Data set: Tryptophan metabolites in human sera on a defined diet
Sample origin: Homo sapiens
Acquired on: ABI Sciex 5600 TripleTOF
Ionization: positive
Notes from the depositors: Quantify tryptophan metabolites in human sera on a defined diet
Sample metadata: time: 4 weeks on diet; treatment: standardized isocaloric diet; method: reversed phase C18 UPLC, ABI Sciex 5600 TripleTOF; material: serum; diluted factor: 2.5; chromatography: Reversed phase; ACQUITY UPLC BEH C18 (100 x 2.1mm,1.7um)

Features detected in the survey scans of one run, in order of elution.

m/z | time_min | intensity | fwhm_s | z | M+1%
183.157 | 18.44 | 3.4e2 | 11 | - | -
322.301 | 18.44 | 3.2e2 | 23 | - | -
125.143 | 18.44 | 3.0e2 | 9 | - | -
207.195 | 18.44 | 2.8e2 | 18 | - | -
339.200 | 18.44 | 2.6e2 | 18 | - | -
171.155 | 18.44 | 2.4e2 | 11 | - | -
111.126 | 18.44 | 2.4e2 | 9 | - | -
199.190 | 18.44 | 2.4e2 | 9 | - | -
393.249 | 18.44 | 2.4e2 | 14 | - | -
139.161 | 18.44 | 2.3e2 | 11 | - | -
165.144 | 18.44 | 2.3e2 | 9 | - | -
169.139 | 18.44 | 2.1e2 | 9 | - | -
97.109 | 18.44 | 2.0e2 | 11 | - | -
153.178 | 18.44 | 1.9e2 | 9 | - | -
358.344 | 18.44 | 1.9e2 | 9 | - | -
157.137 | 18.44 | 1.9e2 | 9 | - | -
167.159 | 18.44 | 1.9e2 | 9 | - | -
181.176 | 18.44 | 1.7e2 | 9 | - | -
161.148 | 18.44 | 1.5e2 | 9 | - | -
163.164 | 18.44 | 1.5e2 | 9 | - | -
175.164 | 18.44 | 1.5e2 | 11 | - | -
151.125 | 18.44 | 1.4e2 | 14 | - | -
149.146 | 18.44 | 1.3e2 | 11 | - | -
315.291 | 18.44 | 1.3e2 | 46 | - | -
155.121 | 18.44 | 1.2e2 | 9 | - | -
153.142 | 18.44 | 1.2e2 | 11 | - | -
143.120 | 18.44 | 1.0e2 | 14 | - | -
165.180 | 18.44 | 9.4e1 | 11 | - | -
167.195 | 18.44 | 8.9e1 | 9 | - | -
133.113 | 18.44 | 8.7e1 | 11 | - | -
83.091 | 18.44 | 8.3e1 | 9 | - | -
123.127 | 18.44 | 7.3e1 | 14 | - | -
111.089 | 18.44 | 4.2e1 | 28 | - | -
447.387 | 18.48 | 2.4e2 | 11 | - | -
433.410 | 18.48 | 1.8e2 | 18 | - | -
221.249 | 18.48 | 1.6e2 | 11 | - | -
357.191 | 18.48 | 1.4e2 | 18 | - | -
147.130 | 18.48 | 1.1e2 | 9 | - | -
415.317 | 18.48 | 1.0e2 | 34 | - | -
371.144 | 18.48 | 9.0e1 | 55 | - | -
341.340 | 18.48 | 6.1e1 | 23 | - | -
203.199 | 18.48 | 4.8e1 | 14 | - | -
213.168 | 18.48 | 4.4e1 | 25 | - | -
115.086 | 18.48 | 3.5e1 | 14 | - | -
342.241 | 18.52 | 1.7e2 | 44 | - | -
393.343 | 18.52 | 1.2e2 | 34 | - | -
92.044 | 18.52 | 6.8e1 | 57 | - | -
355.148 | 18.52 | 5.2e1 | 41 | - | -
102.136 | 18.52 | 4.7e1 | 44 | - | -
300.180 | 18.55 | 9.1e1 | 25 | - | -
429.374 | 18.55 | 9.0e1 | 18 | - | -
350.291 | 18.55 | 6.7e1 | 23 | - | -
445.375 | 18.55 | 6.6e1 | 16 | - | -
325.308 | 18.55 | 4.5e1 | 16 | - | -
239.175 | 18.55 | 4.1e1 | 21 | - | -
264.297 | 18.59 | 5.4e2 | 14 | 1 | 19
296.328 | 18.59 | 9.8e1 | 16 | - | -
315.209 | 18.59 | 7.7e1 | 18 | - | -
310.340 | 18.59 | 5.0e1 | 16 | - | -
193.143 | 18.59 | 4.5e1 | 18 | - | -
56.015 | 18.59 | 4.2e1 | 41 | - | -
329.307 | 18.59 | 4.0e1 | 37 | - | -
380.294 | 18.63 | 3.9e2 | 16 | - | -
489.412 | 18.63 | 3.6e2 | 16 | - | -
479.396 | 18.63 | 2.5e2 | 12 | - | -
447.392 | 18.63 | 2.5e2 | 25 | 1 | 19
261.177 | 18.63 | 2.4e2 | 16 | - | -
256.291 | 18.63 | 2.1e2 | 39 | - | -
421.381 | 18.63 | 1.9e2 | 23 | - | -
393.339 | 18.63 | 1.7e2 | 34 | - | -
381.293 | 18.63 | 1.7e2 | 21 | - | -
415.323 | 18.63 | 1.6e2 | 37 | - | -
363.321 | 18.63 | 1.6e2 | 21 | - | -
475.435 | 18.63 | 1.5e2 | 14 | - | -
284.322 | 18.63 | 1.5e2 | 30 | - | -
367.376 | 18.63 | 1.5e2 | 60 | 1 | 39
487.412 | 18.63 | 1.4e2 | 16 | - | -
493.447 | 18.63 | 1.3e2 | 14 | - | -
417.424 | 18.63 | 1.3e2 | 21 | - | -
442.351 | 18.63 | 1.2e2 | 18 | - | -
378.794 | 18.63 | 1.2e2 | 14 | - | -
403.409 | 18.63 | 1.1e2 | 18 | - | -
341.132 | 18.63 | 1.0e2 | 55 | - | -
420.366 | 18.63 | 1.0e2 | 9 | - | -
467.426 | 18.67 | 1.7e2 | 11 | - | -
457.402 | 18.67 | 1.5e2 | 21 | - | -
477.500 | 18.67 | 1.5e2 | 11 | - | -
430.429 | 18.71 | 2.8e2 | 30 | - | -
495.464 | 18.71 | 2.1e2 | 18 | - | -
291.300 | 18.71 | 1.6e2 | 14 | - | -
413.370 | 18.71 | 1.3e2 | 14 | - | -
301.178 | 18.71 | 1.1e2 | 25 | - | -
383.341 | 18.71 | 9.9e1 | 28 | - | -
321.245 | 18.71 | 8.8e1 | 25 | - | -
406.382 | 18.71 | 8.2e1 | 14 | - | -
235.193 | 18.71 | 6.8e1 | 34 | - | -
232.204 | 18.71 | 5.9e1 | 21 | - | -
447.432 | 18.71 | 5.8e1 | 30 | - | -
336.166 | 18.71 | 5.3e1 | 41 | - | -
431.437 | 18.75 | 3.3e2 | 37 | - | -
429.421 | 18.75 | 2.3e2 | 62 | - | -
366.418 | 18.75 | 9.7e1 | 32 | - | -
449.415 | 18.75 | 9.1e1 | 51 | - | -
433.418 | 18.75 | 7.5e1 | 11 | - | -
299.289 | 18.75 | 7.2e1 | 14 | - | -
199.116 | 18.75 | 6.7e1 | 14 | - | -
451.433 | 18.75 | 4.8e1 | 11 | - | -
253.172 | 18.75 | 3.6e1 | 14 | - | -
245.253 | 18.78 | 2.1e2 | 9 | - | -
400.818 | 18.78 | 1.8e2 | 28 | - | -
249.214 | 18.78 | 1.5e2 | 30 | - | -
236.194 | 18.78 | 1.1e2 | 23 | - | -
367.345 | 18.78 | 1.1e2 | 25 | - | -
189.182 | 18.78 | 9.9e1 | 14 | - | -
327.238 | 18.78 | 9.3e1 | 23 | - | -
372.363 | 18.78 | 9.3e1 | 28 | - | -
167.050 | 18.78 | 8.5e1 | 28 | - | -
269.165 | 18.78 | 6.7e1 | 14 | - | -
275.193 | 18.78 | 6.6e1 | 41 | - | -
273.198 | 18.78 | 6.5e1 | 57 | - | -
271.145 | 18.78 | 6.1e1 | 23 | - | -
447.400 | 18.78 | 5.3e1 | 30 | - | -
175.132 | 18.78 | 4.4e1 | 34 | - | -
123.109 | 18.82 | 1.2e2 | 51 | - | -
404.835 | 18.82 | 1.2e2 | 39 | - | -
187.078 | 18.82 | 6.6e1 | 28 | - | -
393.254 | 18.82 | 5.9e1 | 30 | - | -
157.099 | 18.82 | 5.2e1 | 37 | - | -
140.001 | 18.82 | 3.4e1 | 51 | - | -
254.240 | 18.86 | 2.7e2 | 14 | - | -
391.825 | 18.86 | 2.2e2 | 32 | - | -
401.809 | 18.86 | 1.4e2 | 12 | - | -
416.829 | 18.86 | 1.0e2 | 16 | - | -
402.817 | 18.86 | 7.2e1 | 28 | - | -
491.426 | 18.86 | 6.4e1 | 32 | - | -
108.089 | 18.90 | 2.9e2 | 41 | - | -
419.363 | 18.90 | 1.4e2 | 34 | - | -
283.202 | 18.90 | 8.7e1 | 21 | - | -
194.137 | 18.90 | 6.7e1 | 18 | - | -
123.091 | 18.90 | 4.0e1 | 34 | - | -
237.137 | 18.90 | 3.1e1 | 34 | - | -
411.817 | 18.94 | 7.8e2 | 11 | 2 | 35
122.107 | 18.94 | 7.7e2 | 69 | - | -
370.300 | 18.94 | 7.1e2 | 25 | - | -
279.190 | 18.94 | 6.4e2 | 9 | 1 | 13
270.309 | 18.94 | 5.9e2 | 11 | - | -
124.098 | 18.94 | 4.8e2 | 9 | - | -
231.202 | 18.94 | 4.3e2 | 18 | - | -
149.037 | 18.94 | 4.3e2 | 32 | - | -
277.249 | 18.94 | 4.1e2 | 32 | - | -
319.231 | 18.94 | 4.0e2 | 14 | - | -
217.127 | 18.94 | 3.8e2 | 18 | - | -
432.439 | 18.94 | 3.7e2 | 18 | - | -
409.799 | 18.94 | 3.6e2 | 14 | - | -
195.121 | 18.94 | 3.6e2 | 14 | - | -
278.252 | 18.94 | 3.6e2 | 7 | - | -
265.280 | 18.94 | 3.3e2 | 14 | - | -
173.096 | 18.94 | 3.3e2 | 14 | - | -
167.086 | 18.94 | 3.0e2 | 14 | - | -
219.195 | 18.94 | 3.0e2 | 21 | - | -
136.073 | 18.94 | 2.9e2 | 11 | - | -
443.384 | 18.94 | 2.8e2 | 11 | - | -
136.125 | 18.94 | 2.8e2 | 14 | - | -
305.191 | 18.94 | 2.7e2 | 18 | - | -
114.101 | 18.94 | 2.6e2 | 30 | - | -
150.142 | 18.94 | 2.6e2 | 9 | - | -
356.335 | 18.94 | 2.5e2 | 14 | - | -
436.395 | 18.94 | 2.3e2 | 14 | - | -
429.336 | 18.94 | 2.3e2 | 16 | - | -
407.799 | 18.94 | 2.3e2 | 9 | - | -
179.161 | 18.94 | 2.3e2 | 14 | - | -
397.378 | 18.94 | 2.2e2 | 11 | - | -
257.202 | 18.94 | 2.2e2 | 16 | - | -
339.217 | 18.94 | 2.1e2 | 23 | - | -
401.384 | 18.94 | 2.0e2 | 21 | - | -
425.329 | 18.94 | 1.9e2 | 21 | - | -
335.164 | 18.94 | 1.9e2 | 25 | - | -
405.337 | 18.94 | 1.8e2 | 23 | - | -
379.287 | 18.94 | 1.7e2 | 16 | - | -
113.143 | 18.94 | 1.7e2 | 16 | - | -
336.316 | 18.94 | 1.6e2 | 14 | - | -
171.117 | 18.94 | 1.5e2 | 18 | - | -
205.107 | 18.94 | 1.4e2 | 32 | - | -
223.191 | 18.94 | 1.3e2 | 14 | - | -
221.178 | 18.94 | 1.3e2 | 16 | - | -
165.107 | 18.94 | 1.3e2 | 21 | - | -
339.200 | 18.94 | 1.2e2 | 11 | - | -
313.308 | 18.94 | 1.2e2 | 7 | - | -
183.156 | 18.94 | 9.1e1 | 18 | - | -
149.107 | 18.94 | 8.2e1 | 32 | - | -
220.203 | 18.94 | 6.7e1 | 14 | - | -
67.033 | 18.98 | 4.0e2 | 108 | - | -
392.829 | 18.98 | 9.0e1 | 37 | - | -
149.073 | 18.98 | 4.9e1 | 25 | - | -
424.827 | 19.01 | 1.6e2 | 41 | - | -
339.221 | 19.01 | 1.2e2 | 23 | - | -
410.809 | 19.01 | 1.2e2 | 32 | - | -
445.369 | 19.01 | 9.5e1 | 18 | - | -
401.816 | 19.01 | 6.7e1 | 21 | - | -
400.319 | 19.05 | 6.1e2 | 30 | 2 | 26
370.801 | 19.05 | 3.0e2 | 32 | - | -
95.092 | 19.05 | 2.7e2 | 18 | - | -
308.329 | 19.05 | 2.5e2 | 16 | - | -
181.175 | 19.05 | 2.5e2 | 18 | - | -
312.183 | 19.05 | 2.2e2 | 9 | - | -
242.200 | 19.05 | 1.7e2 | 16 | - | -
227.188 | 19.05 | 1.6e2 | 11 | - | -
220.191 | 19.05 | 1.6e2 | 11 | - | -
109.110 | 19.05 | 1.5e2 | 14 | - | -
224.187 | 19.05 | 1.4e2 | 11 | - | -
131.097 | 19.05 | 1.3e2 | 14 | - | -
385.326 | 19.05 | 1.1e2 | 28 | - | -
404.321 | 19.05 | 1.0e2 | 16 | - | -
133.112 | 19.05 | 8.5e1 | 16 | - | -
423.820 | 19.05 | 8.4e1 | 34 | - | -
93.077 | 19.05 | 7.3e1 | 16 | - | -
197.173 | 19.05 | 7.0e1 | 18 | - | -
137.110 | 19.05 | 6.6e1 | 25 | - | -
97.072 | 19.05 | 6.0e1 | 14 | - | -
127.086 | 19.05 | 4.3e1 | 23 | - | -
115.104 | 19.05 | 3.8e1 | 16 | - | -
207.196 | 19.05 | 3.4e1 | 11 | - | -
314.185 | 19.05 | 3.3e1 | 21 | - | -
405.374 | 19.05 | 2.9e1 | 16 | - | -
266.201 | 19.09 | 7.7e2 | 14 | 1 | 19
431.433 | 19.09 | 6.2e2 | 21 | - | -
296.328 | 19.09 | 5.9e2 | 14 | 1 | 21
175.165 | 19.09 | 5.7e2 | 11 | - | -
368.358 | 19.09 | 5.7e2 | 11 | - | -
163.163 | 19.09 | 4.8e2 | 11 | 1 | 18
406.340 | 19.09 | 4.6e2 | 14 | 1 | 35
192.168 | 19.09 | 3.4e2 | 14 | - | -
222.204 | 19.09 | 3.0e2 | 14 | - | -
424.331 | 19.09 | 2.4e2 | 16 | - | -
149.146 | 19.09 | 1.4e2 | 14 | - | -
170.170 | 19.09 | 1.4e2 | 11 | - | -
81.076 | 19.09 | 1.4e2 | 14 | - | -
147.130 | 19.09 | 1.4e2 | 16 | - | -
91.061 | 19.09 | 1.2e2 | 25 | - | -
295.205 | 19.09 | 1.0e2 | 11 | - | -
128.118 | 19.09 | 9.5e1 | 14 | - | -
350.343 | 19.09 | 8.7e1 | 14 | - | -
467.431 | 19.09 | 8.4e1 | 7 | - | -
445.418 | 19.09 | 8.3e1 | 30 | - | -
123.127 | 19.09 | 7.6e1 | 16 | - | -
135.129 | 19.09 | 7.4e1 | 16 | - | -
180.193 | 19.09 | 5.7e1 | 14 | - | -
206.175 | 19.09 | 4.8e1 | 11 | - | -
185.132 | 19.09 | 4.6e1 | 23 | - | -
167.122 | 19.09 | 3.9e1 | 14 | - | -
155.121 | 19.09 | 3.6e1 | 46 | - | -
351.324 | 19.13 | 2.8e2 | 23 | 2 | 34
236.188 | 19.13 | 2.2e2 | 11 | - | -
209.198 | 19.13 | 1.9e2 | 18 | - | -
181.177 | 19.13 | 1.9e2 | 11 | - | -
214.204 | 19.13 | 1.8e2 | 16 | - | -
107.094 | 19.13 | 1.4e2 | 21 | - | -
379.292 | 19.13 | 1.1e2 | 16 | - | -
210.205 | 19.13 | 9.7e1 | 9 | - | -
411.313 | 19.13 | 8.9e1 | 32 | - | -
119.096 | 19.13 | 7.1e1 | 14 | - | -
153.141 | 19.13 | 6.8e1 | 16 | - | -
294.199 | 19.13 | 6.7e1 | 9 | - | -
445.378 | 19.13 | 6.0e1 | 12 | - | -
57.056 | 19.13 | 5.1e1 | 41 | - | -
267.237 | 19.13 | 4.8e1 | 18 | - | -
91.512 | 19.13 | 3.4e1 | 30 | - | -
115.085 | 19.13 | 3.2e1 | 18 | - | -
83.056 | 19.17 | 2.6e1 | 23 | - | -
235.193 | 19.21 | 5.1e1 | 14 | - | -
337.207 | 19.21 | 4.4e1 | 16 | - | -
137.976 | 19.21 | 3.2e1 | 28 | - | -
255.259 | 19.24 | 6.2e1 | 25 | - | -
138.987 | 19.28 | 4.6e1 | 11 | - | -
97.962 | 19.28 | 4.4e1 | 21 | - | -
91.021 | 19.28 | 3.6e1 | 37 | - | -
125.072 | 19.28 | 2.8e1 | 18 | - | -
98.000 | 19.28 | 1.8e1 | 14 | - | -
371.401 | 19.32 | 2.8e2 | 55 | - | -
236.192 | 19.32 | 1.5e2 | 14 | - | -
378.287 | 19.32 | 1.5e2 | 14 | - | -
249.216 | 19.32 | 1.3e2 | 16 | - | -
279.124 | 19.32 | 1.3e2 | 28 | - | -
239.114 | 19.32 | 1.0e2 | 23 | - | -
261.161 | 19.32 | 8.1e1 | 21 | - | -
393.346 | 19.32 | 7.8e1 | 18 | - | -
182.980 | 19.32 | 7.3e1 | 25 | - | -
381.323 | 19.32 | 7.3e1 | 25 | - | -
144.010 | 19.32 | 7.2e1 | 46 | - | -
153.107 | 19.32 | 6.9e1 | 14 | - | -
181.103 | 19.32 | 6.5e1 | 25 | - | -
327.112 | 19.32 | 6.3e1 | 18 | - | -
161.114 | 19.32 | 6.0e1 | 11 | - | -
220.203 | 19.32 | 5.8e1 | 18 | - | -
284.327 | 19.32 | 5.7e1 | 23 | - | -
203.074 | 19.32 | 4.4e1 | 28 | - | -
215.150 | 19.32 | 4.1e1 | 21 | - | -
56.015 | 19.36 | 4.2e1 | 37 | - | -
64.009 | 19.36 | 2.0e1 | 18 | - | -
223.088 | 19.36 | 1.9e1 | 16 | - | -
154.982 | 19.40 | 3.3e1 | 23 | - | -
106.015 | 19.44 | 3.4e1 | 23 | - | -
132.016 | 19.55 | 5.0e2 | 11 | - | -
208.965 | 19.55 | 4.7e2 | 11 | - | -
335.164 | 19.55 | 4.6e2 | 16 | - | -
104.017 | 19.55 | 4.3e2 | 23 | - | -
116.986 | 19.55 | 4.2e2 | 14 | - | -
173.095 | 19.55 | 3.9e2 | 14 | - | -
142.979 | 19.55 | 3.5e2 | 21 | - | -
136.074 | 19.55 | 2.9e2 | 11 | - | -
275.919 | 19.55 | 2.3e2 | 14 | - | -
236.966 | 19.55 | 1.8e2 | 25 | - | -
145.000 | 19.55 | 1.8e2 | 23 | - | -
182.006 | 19.55 | 1.5e2 | 14 | - | -
185.945 | 19.55 | 1.3e2 | 18 | - | -
83.946 | 19.55 | 1.0e2 | 34 | - | -
99.957 | 19.55 | 8.7e1 | 14 | - | -
70.997 | 19.55 | 7.3e1 | 14 | - | -
139.999 | 19.63 | 4.6e1 | 18 | - | -
56.945 | 19.67 | 2.4e1 | 23 | - | -
154.981 | 19.70 | 2.4e2 | 9 | - | -
295.878 | 19.70 | 1.5e2 | 16 | - | -
155.985 | 19.70 | 1.3e2 | 14 | - | -
140.082 | 19.70 | 1.1e2 | 14 | - | -
125.976 | 19.70 | 9.0e1 | 11 | - | -
122.070 | 19.70 | 2.0e1 | 23 | - | -
234.008 | 19.78 | 4.9e2 | 11 | - | -
303.915 | 19.78 | 4.9e2 | 18 | - | -
187.079 | 19.78 | 3.6e2 | 14 | - | -
145.048 | 19.78 | 2.7e2 | 11 | - | -
96.668 | 19.78 | 2.6e2 | 14 | - | -
391.332 | 19.78 | 2.4e2 | 14 | - | -
241.278 | 19.78 | 2.0e2 | 14 | - | -
203.165 | 19.78 | 2.0e2 | 11 | - | -
162.013 | 19.78 | 1.9e2 | 16 | - | -
138.000 | 19.78 | 1.8e2 | 14 | - | -
158.169 | 19.78 | 1.5e2 | 14 | - | -
241.909 | 19.78 | 1.4e2 | 11 | - | -
234.890 | 19.78 | 1.2e2 | 14 | - | -
123.091 | 19.78 | 9.0e1 | 14 | - | -
72.942 | 19.86 | 3.2e2 | 23 | - | -
74.942 | 19.86 | 1.3e2 | 14 | - | -
90.909 | 19.86 | 4.3e1 | 9 | - | -
135.056 | 19.86 | 3.9e1 | 14 | - | -
